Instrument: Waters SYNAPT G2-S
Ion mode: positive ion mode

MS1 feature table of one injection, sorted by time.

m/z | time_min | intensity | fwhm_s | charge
467.204 | 12.79 | 9.5e2 | 20 | -
139.124 | 12.79 | 6.6e2 | 80 | -
499.153 | 12.79 | 3.8e2 | 15 | -
337.102 | 12.79 | 3.8e2 | 28 | -
104.072 | 12.79 | 3.3e2 | 56 | -
400.216 | 12.79 | 3.3e2 | 84 | -
206.129 | 12.79 | 3.3e2 | 103 | -
217.144 | 12.79 | 2.6e2 | 31 | -
417.113 | 12.79 | 2.1e2 | 24 | -
363.105 | 12.79 | 1.7e2 | 43 | -
233.078 | 12.84 | 8.4e2 | 135 | -
818.668 | 12.84 | 6.0e2 | 23 | -
280.097 | 12.84 | 4.9e2 | 43 | -
167.081 | 12.84 | 4.5e2 | 63 | -
274.170 | 12.84 | 4.5e2 | 48 | -
609.258 | 12.84 | 3.4e2 | 64 | -
177.139 | 12.84 | 3.1e2 | 48 | -
255.977 | 12.84 | 2.0e2 | 44 | -
826.711 | 12.84 | 1.9e2 | 23 | -
220.114 | 12.90 | 4.1e2 | 28 | -
350.256 | 12.90 | 3.9e2 | 59 | -
202.134 | 12.90 | 2.7e2 | 44 | -
168.140 | 12.90 | 2.6e2 | 23 | -
123.092 | 12.98 | 1.5e3 | 244 | -
138.103 | 12.98 | 1.2e3 | 231 | -
149.108 | 12.98 | 4.9e2 | 120 | -
127.087 | 12.98 | 3.7e2 | 25 | -
229.106 | 12.98 | 3.2e2 | 51 | -
239.089 | 12.98 | 3.2e2 | 89 | -
305.101 | 12.98 | 2.8e2 | 79 | -
132.079 | 12.98 | 2.5e2 | 43 | -
135.004 | 12.98 | 2.4e2 | 36 | -
110.060 | 12.98 | 1.7e2 | 33 | -
144.081 | 13.04 | 5.0e2 | 97 | -
536.165 | 13.04 | 4.0e2 | 28 | -
166.134 | 13.04 | 2.9e2 | 191 | -
155.118 | 13.04 | 2.3e2 | 44 | -
162.103 | 13.11 | 1.0e3 | 87 | -
271.153 | 13.11 | 6.8e2 | 131 | -
164.119 | 13.11 | 6.8e2 | 239 | -
168.114 | 13.11 | 4.9e2 | 21 | -
166.110 | 13.11 | 4.9e2 | 217 | -
430.391 | 13.11 | 4.4e2 | 44 | -
161.108 | 13.11 | 4.1e2 | 16 | -
154.098 | 13.11 | 3.9e2 | 63 | -
550.629 | 13.11 | 2.7e2 | 41 | -
401.217 | 13.11 | 1.7e2 | 36 | -
109.077 | 13.17 | 1.0e3 | 212 | -
107.061 | 13.17 | 9.0e2 | 23 | -
255.121 | 13.17 | 4.2e2 | 60 | -
495.826 | 13.17 | 4.1e2 | 21 | -
387.136 | 13.25 | 3.5e3 | 15 | 1
105.954 | 13.25 | 3.4e3 | 175 | -
375.214 | 13.25 | 2.1e3 | 239 | -
403.110 | 13.25 | 1.8e3 | 15 | -
146.981 | 13.25 | 1.8e3 | 96 | -
122.097 | 13.25 | 1.3e3 | 231 | -
110.072 | 13.25 | 1.0e3 | 143 | -
139.915 | 13.25 | 8.7e2 | 23 | -
610.181 | 13.25 | 8.6e2 | 20 | -
123.941 | 13.25 | 7.4e2 | 20 | -
114.893 | 13.25 | 5.8e2 | 28 | -
136.088 | 13.25 | 5.6e2 | 40 | -
767.768 | 13.25 | 5.2e2 | 15 | -
292.073 | 13.25 | 5.1e2 | 71 | -
449.202 | 13.25 | 5.1e2 | 25 | -
411.864 | 13.25 | 5.0e2 | 12 | -
463.877 | 13.25 | 5.0e2 | 15 | -
193.134 | 13.25 | 4.8e2 | 23 | -
489.193 | 13.25 | 4.1e2 | 68 | -
107.967 | 13.25 | 4.0e2 | 20 | -
787.585 | 13.25 | 3.7e2 | 20 | -
128.144 | 13.31 | 2.8e3 | 20 | -
410.847 | 13.31 | 2.5e3 | 15 | -
148.088 | 13.31 | 2.5e3 | 25 | -
698.770 | 13.31 | 1.4e3 | 15 | -
384.844 | 13.31 | 1.4e3 | 12 | -
264.844 | 13.31 | 1.4e3 | 15 | -
166.098 | 13.31 | 1.3e3 | 33 | -
342.862 | 13.31 | 1.3e3 | 15 | -
494.809 | 13.31 | 1.2e3 | 15 | -
455.123 | 13.31 | 1.2e3 | 15 | -
588.804 | 13.31 | 1.1e3 | 12 | -
817.669 | 13.31 | 1.1e3 | 32 | 1
630.782 | 13.31 | 1.1e3 | 12 | -
108.081 | 13.31 | 1.0e3 | 12 | -
213.146 | 13.31 | 9.9e2 | 25 | -
562.795 | 13.31 | 9.7e2 | 12 | -
824.722 | 13.31 | 9.5e2 | 15 | -
468.806 | 13.31 | 9.4e2 | 15 | -
250.868 | 13.31 | 9.1e2 | 15 | -
831.681 | 13.31 | 9.0e2 | 20 | -
243.120 | 13.31 | 8.7e2 | 244 | -
276.872 | 13.31 | 8.6e2 | 20 | -
206.886 | 13.31 | 8.3e2 | 24 | -
412.846 | 13.31 | 7.6e2 | 15 | -
672.767 | 13.31 | 7.4e2 | 12 | -
139.087 | 13.31 | 7.3e2 | 12 | -
195.125 | 13.31 | 7.1e2 | 20 | -
688.743 | 13.31 | 6.5e2 | 15 | -
758.726 | 13.31 | 4.8e2 | 20 | -
134.097 | 13.31 | 4.1e2 | 32 | -
259.915 | 13.31 | 3.9e2 | 32 | -
221.163 | 13.31 | 3.5e2 | 15 | -
243.156 | 13.31 | 2.7e2 | 32 | -
166.085 | 13.37 | 2.0e3 | 28 | -
820.770 | 13.37 | 1.3e3 | 15 | -
216.924 | 13.37 | 1.1e3 | 17 | -
134.071 | 13.37 | 8.1e2 | 28 | -
176.936 | 13.37 | 3.7e2 | 44 | -
133.064 | 13.45 | 9.8e2 | 20 | -
241.884 | 13.51 | 2.7e3 | 12 | -
156.890 | 13.51 | 2.5e3 | 12 | -
131.931 | 13.51 | 2.2e3 | 12 | -
213.889 | 13.51 | 2.0e3 | 16 | -
197.917 | 13.51 | 1.5e3 | 12 | -
242.888 | 13.51 | 9.9e2 | 12 | -
244.917 | 13.51 | 7.0e2 | 20 | -
115.980 | 13.51 | 6.6e2 | 23 | -
134.943 | 13.51 | 3.0e2 | 28 | -
111.011 | 13.51 | 2.9e2 | 20 | -
144.993 | 13.59 | 2.3e3 | 20 | -
160.965 | 13.59 | 5.8e2 | 47 | -
193.931 | 13.59 | 5.6e2 | 56 | -
127.980 | 13.59 | 5.3e2 | 20 | -
116.975 | 13.64 | 1.1e3 | 23 | -
219.898 | 13.64 | 8.1e2 | 28 | -
138.960 | 13.64 | 7.0e2 | 16 | -
149.954 | 13.64 | 4.6e2 | 31 | -
247.893 | 13.72 | 1.7e3 | 41 | -
279.865 | 13.72 | 1.4e3 | 36 | -
217.860 | 13.72 | 8.8e2 | 36 | -
150.915 | 13.72 | 7.9e2 | 39 | -
196.410 | 13.72 | 6.9e2 | 24 | -
389.814 | 13.72 | 5.2e2 | 75 | -
185.893 | 13.72 | 4.3e2 | 23 | -
235.871 | 13.72 | 4.3e2 | 16 | -
260.889 | 13.72 | 4.0e2 | 28 | -
308.858 | 13.72 | 2.6e2 | 60 | -
317.847 | 13.72 | 1.8e2 | 43 | -
142.967 | 13.78 | 3.2e3 | 36 | -
262.857 | 13.78 | 2.9e3 | 36 | 1
191.941 | 13.78 | 2.8e3 | 39 | -
131.951 | 13.78 | 2.0e3 | 36 | -
196.913 | 13.78 | 1.9e3 | 39 | -
111.969 | 13.78 | 1.5e3 | 36 | -
145.931 | 13.78 | 1.5e3 | 39 | -
193.917 | 13.78 | 1.3e3 | 47 | -
303.884 | 13.78 | 1.2e3 | 36 | -
135.993 | 13.78 | 1.1e3 | 28 | -
392.815 | 13.78 | 1.1e3 | 36 | -
246.862 | 13.78 | 9.6e2 | 39 | -
100.933 | 13.78 | 7.9e2 | 39 | -
258.886 | 13.78 | 7.2e2 | 36 | -
188.939 | 13.78 | 6.0e2 | 24 | -
186.956 | 13.78 | 5.7e2 | 23 | -
280.869 | 13.78 | 5.3e2 | 20 | -
110.961 | 13.78 | 4.7e2 | 28 | -
270.908 | 13.78 | 4.4e2 | 24 | -
152.923 | 13.78 | 4.4e2 | 55 | -
174.878 | 13.78 | 4.3e2 | 31 | -
250.955 | 13.78 | 4.1e2 | 20 | -
173.870 | 13.78 | 4.1e2 | 36 | -
290.859 | 13.78 | 3.9e2 | 31 | -
409.763 | 13.78 | 3.7e2 | 23 | -
375.851 | 13.78 | 3.7e2 | 44 | -
171.421 | 13.78 | 3.3e2 | 15 | -
114.936 | 13.78 | 3.0e2 | 39 | -
226.393 | 13.78 | 2.9e2 | 44 | -
408.786 | 13.78 | 2.9e2 | 34 | -
104.958 | 13.78 | 2.7e2 | 32 | -
115.941 | 13.78 | 2.6e2 | 39 | -
295.834 | 13.78 | 2.1e2 | 28 | -
339.832 | 13.78 | 1.9e2 | 52 | -
339.899 | 13.78 | 1.8e2 | 36 | -
117.935 | 13.84 | 3.4e3 | 47 | -
223.908 | 13.84 | 3.0e3 | 75 | -
208.944 | 13.84 | 2.9e3 | 47 | -
114.972 | 13.84 | 2.7e3 | 47 | -
172.978 | 13.84 | 2.6e3 | 36 | -
307.860 | 13.84 | 1.5e3 | 39 | 1
201.888 | 13.84 | 1.4e3 | 44 | -
234.863 | 13.84 | 1.1e3 | 36 | -
218.867 | 13.84 | 1.1e3 | 32 | -
172.862 | 13.84 | 8.2e2 | 34 | -
210.931 | 13.84 | 5.9e2 | 28 | -
385.838 | 13.84 | 4.8e2 | 28 | -
260.863 | 13.84 | 4.2e2 | 47 | -
234.944 | 13.84 | 3.9e2 | 34 | -
240.393 | 13.84 | 3.7e2 | 24 | -
217.896 | 13.84 | 2.9e2 | 28 | -
228.889 | 13.84 | 2.6e2 | 15 | -
295.854 | 13.84 | 2.3e2 | 32 | -
156.993 | 13.84 | 2.2e2 | 24 | -
275.888 | 13.92 | 1.5e3 | 43 | -
124.956 | 13.92 | 1.2e3 | 41 | -
411.757 | 13.92 | 1.1e3 | 28 | 1
276.886 | 13.92 | 1.1e3 | 24 | -
322.889 | 13.92 | 6.5e2 | 47 | -
219.929 | 13.92 | 6.2e2 | 28 | -
